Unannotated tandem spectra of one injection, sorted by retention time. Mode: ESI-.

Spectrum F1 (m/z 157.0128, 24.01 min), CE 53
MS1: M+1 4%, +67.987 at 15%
115.1290 18
108.1285 16
95.0098 15
89.0248 100

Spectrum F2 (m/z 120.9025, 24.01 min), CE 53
109.1189 75
95.0151 100
94.6742 86
85.8307 76
77.3520 73
71.4234 94
68.5915 82
66.2682 78
62.1378 76

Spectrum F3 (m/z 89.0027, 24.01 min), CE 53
87.0093 65
71.0140 100

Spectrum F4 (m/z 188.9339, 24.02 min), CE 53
106.4759 88
91.9741 100
71.4301 80
66.7589 100
55.8214 79
53.8998 75

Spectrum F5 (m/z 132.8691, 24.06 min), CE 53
132.8693 100
112.9895 9
85.3697 8
81.7203 8
81.1120 7
70.6206 8

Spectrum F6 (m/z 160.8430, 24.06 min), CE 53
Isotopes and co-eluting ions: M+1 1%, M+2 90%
160.8434 100
112.7463 15
94.7345 15
86.9926 15
73.0300 19
57.5157 14
56.0922 14
52.1286 12

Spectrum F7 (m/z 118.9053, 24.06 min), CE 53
86.6611 79
81.0459 100
74.7158 80
70.2784 84
68.4878 81
59.5400 81

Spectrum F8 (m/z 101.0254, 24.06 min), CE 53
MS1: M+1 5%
86.9151 91
86.6958 100
85.6401 87
73.0297 100
63.0879 92
57.3484 78

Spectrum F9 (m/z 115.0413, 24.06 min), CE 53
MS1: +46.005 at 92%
88.6344 99
87.1383 94
56.9224 88
54.5278 100
52.4484 79
51.2495 82
50.6210 83

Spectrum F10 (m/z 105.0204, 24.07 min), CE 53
73.1455 100
59.7552 92
58.4610 89
54.4808 88

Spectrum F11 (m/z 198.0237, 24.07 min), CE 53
141.5116 41
86.4728 44
85.2806 35
70.7641 38
66.8356 33
61.9883 100
56.1017 36
53.4442 32
51.5708 35

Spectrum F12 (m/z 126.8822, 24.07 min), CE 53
94.0895 40
82.9466 100
51.4407 30

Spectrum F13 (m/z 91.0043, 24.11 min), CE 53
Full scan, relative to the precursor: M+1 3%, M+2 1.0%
86.8527 82
77.5767 100
66.6851 77
58.7195 78
57.0359 76
50.1556 67

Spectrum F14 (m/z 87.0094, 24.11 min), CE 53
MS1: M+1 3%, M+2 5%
87.0095 100
74.4245 23
64.2959 22
50.2076 23

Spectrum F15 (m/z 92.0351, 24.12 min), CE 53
92.0352 100
59.1603 4
55.0035 5

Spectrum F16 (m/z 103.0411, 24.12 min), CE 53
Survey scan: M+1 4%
103.0412 78
73.0296 40
69.9881 21
59.0137 100
57.0344 72

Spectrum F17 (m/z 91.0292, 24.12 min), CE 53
91.0295 100
83.1773 23
75.6606 27
67.2050 22

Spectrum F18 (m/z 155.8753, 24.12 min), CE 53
155.8752 24
149.3761 12
82.6261 11
57.9755 100
51.1156 9

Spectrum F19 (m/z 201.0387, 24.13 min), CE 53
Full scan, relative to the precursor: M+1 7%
184.3880 21
176.2804 20
112.0232 20
89.0250 100
58.0204 17

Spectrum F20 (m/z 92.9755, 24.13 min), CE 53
68.1294 100
62.4909 95
54.4309 87

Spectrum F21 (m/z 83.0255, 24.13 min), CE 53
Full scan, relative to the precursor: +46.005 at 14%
83.0257 100
80.2654 49

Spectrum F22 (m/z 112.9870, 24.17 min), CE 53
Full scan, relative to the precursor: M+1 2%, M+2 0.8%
98.9901 6
89.2560 7
80.5718 8
75.8444 7
68.9958 100
54.5725 7

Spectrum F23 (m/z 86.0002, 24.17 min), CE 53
86.0003 100
79.0082 31
65.1333 32
63.1350 39
59.2708 29

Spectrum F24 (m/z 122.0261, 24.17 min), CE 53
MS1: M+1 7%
122.0262 100
106.8461 58
94.0304 87
66.0346 49
63.9259 47
61.9884 80

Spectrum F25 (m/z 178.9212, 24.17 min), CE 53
2369.1814 93
1869.2200 100
1116.2593 88
403.4258 55
287.3065 66

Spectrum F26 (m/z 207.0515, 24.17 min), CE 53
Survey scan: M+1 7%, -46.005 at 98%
178.9652 80
177.0677 100
133.2904 89
91.9768 92
80.1521 81
79.6782 91
60.5262 69
53.4892 76
53.3703 67

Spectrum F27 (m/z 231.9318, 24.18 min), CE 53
203.3973 100
198.5899 83
142.6542 91
112.1389 90
85.0281 90
76.1771 77
75.6953 74
66.7301 76
51.6198 70

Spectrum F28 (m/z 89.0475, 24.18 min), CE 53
87.0093 69
71.0138 100

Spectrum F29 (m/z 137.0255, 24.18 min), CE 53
111.4529 22
93.0356 100
91.9756 23

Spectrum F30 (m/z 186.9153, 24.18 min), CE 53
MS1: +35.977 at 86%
151.7928 40
139.4958 38
115.0222 100
94.2997 37
58.8078 32
55.6081 34
51.9033 34

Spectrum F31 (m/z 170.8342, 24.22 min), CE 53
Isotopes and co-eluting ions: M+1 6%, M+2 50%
170.8349 100
92.9053 29
91.9756 27
58.0574 24

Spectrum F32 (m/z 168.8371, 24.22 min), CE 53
168.8375 100
133.9006 22
91.9749 24
75.0313 22
50.0482 19

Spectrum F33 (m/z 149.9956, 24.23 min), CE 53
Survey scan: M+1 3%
149.9964 100
106.0062 88
95.1662 85

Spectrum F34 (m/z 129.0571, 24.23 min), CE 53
114.0724 42
89.8260 44
84.9437 100
67.9644 36
61.7263 34

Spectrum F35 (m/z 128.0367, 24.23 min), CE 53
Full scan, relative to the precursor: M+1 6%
128.0368 100
104.6030 43
101.7902 45
99.1445 37
95.7874 33
93.4440 36
82.2399 41
72.7671 41
59.4765 37
56.0643 37

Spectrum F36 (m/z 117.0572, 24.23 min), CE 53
117.0568 49
99.9266 100
98.1171 36
73.0299 52
70.9225 32

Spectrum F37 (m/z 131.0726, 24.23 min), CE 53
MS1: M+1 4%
114.8955 89
87.0468 96
85.0665 100
53.9288 72

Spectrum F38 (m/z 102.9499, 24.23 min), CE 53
91.9730 27
73.0296 35
68.0792 24
59.0137 100

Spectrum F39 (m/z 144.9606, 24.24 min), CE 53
108.1169 100
107.1468 81
90.5504 88
68.1403 79
52.7951 81
51.1360 74
50.4762 69

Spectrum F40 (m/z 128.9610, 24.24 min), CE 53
127.0185 25
103.5370 26
84.9435 100
67.5178 30

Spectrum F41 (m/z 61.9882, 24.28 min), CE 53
61.9883 100

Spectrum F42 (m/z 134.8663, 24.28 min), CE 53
134.8668 100
89.0254 11
51.3830 11
50.7517 10

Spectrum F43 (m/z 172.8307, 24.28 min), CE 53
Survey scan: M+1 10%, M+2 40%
172.8321 100
147.3949 17
107.7269 15
80.2262 16
73.3718 18
72.3780 18
70.5697 16
69.9598 15
59.3609 17

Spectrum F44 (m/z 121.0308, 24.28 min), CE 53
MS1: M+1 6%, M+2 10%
121.0311 100
65.8852 16
59.5821 18
55.4906 17

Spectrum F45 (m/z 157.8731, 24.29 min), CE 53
123.6724 19
109.2600 19
101.9672 16
78.7232 14
68.2544 14
62.8520 14
57.9756 100
54.0665 15

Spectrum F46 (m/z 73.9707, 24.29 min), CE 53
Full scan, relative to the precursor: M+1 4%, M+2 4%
72.1303 90
63.4007 80
62.7742 79
58.4098 100

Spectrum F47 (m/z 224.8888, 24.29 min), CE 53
206.2749 89
166.3196 100
130.1053 75
112.8167 93
70.1952 71
52.3000 64

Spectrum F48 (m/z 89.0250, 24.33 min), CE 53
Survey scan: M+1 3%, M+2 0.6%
89.0251 100
87.0092 2
71.0139 4

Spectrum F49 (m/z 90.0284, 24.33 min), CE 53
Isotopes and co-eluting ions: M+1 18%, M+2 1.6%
90.0284 100
81.6066 5
79.5180 5
53.4944 4

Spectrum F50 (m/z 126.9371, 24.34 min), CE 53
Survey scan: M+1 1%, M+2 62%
116.5930 13
105.5422 11
89.1645 13
82.9465 100
77.5955 11
54.1284 10

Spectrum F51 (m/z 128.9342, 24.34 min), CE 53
103.5710 51
94.2722 61
84.9437 100
66.8211 57
59.3811 63
52.8706 58

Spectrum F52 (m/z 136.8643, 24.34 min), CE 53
136.8644 81
127.8658 20
93.0353 100
60.9161 16

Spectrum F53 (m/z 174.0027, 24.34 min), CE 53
167.7914 7
91.0908 9
68.0443 7
61.9883 100

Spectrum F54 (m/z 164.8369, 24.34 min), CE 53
164.8377 100
149.4628 56
105.4919 54
91.9740 62
90.1635 59
66.5709 48
52.3675 46

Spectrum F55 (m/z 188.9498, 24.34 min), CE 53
144.9607 100
108.0842 55
87.0094 70
57.9912 55

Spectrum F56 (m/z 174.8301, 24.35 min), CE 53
174.8291 51
146.9623 61
118.9679 100
118.9224 19
90.9723 30
81.0617 19
53.9025 17
53.0386 17

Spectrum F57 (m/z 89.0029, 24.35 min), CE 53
87.0093 73
71.0139 100

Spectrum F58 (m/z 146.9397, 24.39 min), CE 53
140.1184 5
102.9499 13
89.0256 5
87.9261 14
66.0421 4
61.9882 100

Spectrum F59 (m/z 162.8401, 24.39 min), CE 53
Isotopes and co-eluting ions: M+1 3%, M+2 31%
162.8403 100
91.9758 17
59.2074 14

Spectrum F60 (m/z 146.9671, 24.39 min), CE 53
110.8941 5
89.0253 7
87.9260 5
81.8769 4
61.9883 100

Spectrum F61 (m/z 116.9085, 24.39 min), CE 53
111.9255 67
99.9268 100
73.0299 70
71.0504 83

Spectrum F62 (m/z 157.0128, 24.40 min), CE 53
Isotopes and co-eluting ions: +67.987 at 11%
112.6462 23
89.3879 20
89.0251 100
86.8013 19
86.7960 21
63.5798 18
57.4449 21
52.2961 17

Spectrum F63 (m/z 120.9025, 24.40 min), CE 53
67.2929 100
65.6040 100

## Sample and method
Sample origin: Rattus norvegicus
Acquired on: Thermo Q Exactive Orbitrap
Preparation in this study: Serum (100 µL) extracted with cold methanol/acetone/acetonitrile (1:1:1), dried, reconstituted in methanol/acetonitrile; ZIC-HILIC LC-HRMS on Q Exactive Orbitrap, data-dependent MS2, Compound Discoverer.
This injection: treatment: vehicle (saline); health: chronic social isolation (depression model); time: 3 weeks treatment; material: serum; chromatography: HILIC; SeQuant ZIC-HILIC (150 x 2.1mm,5um)
Project: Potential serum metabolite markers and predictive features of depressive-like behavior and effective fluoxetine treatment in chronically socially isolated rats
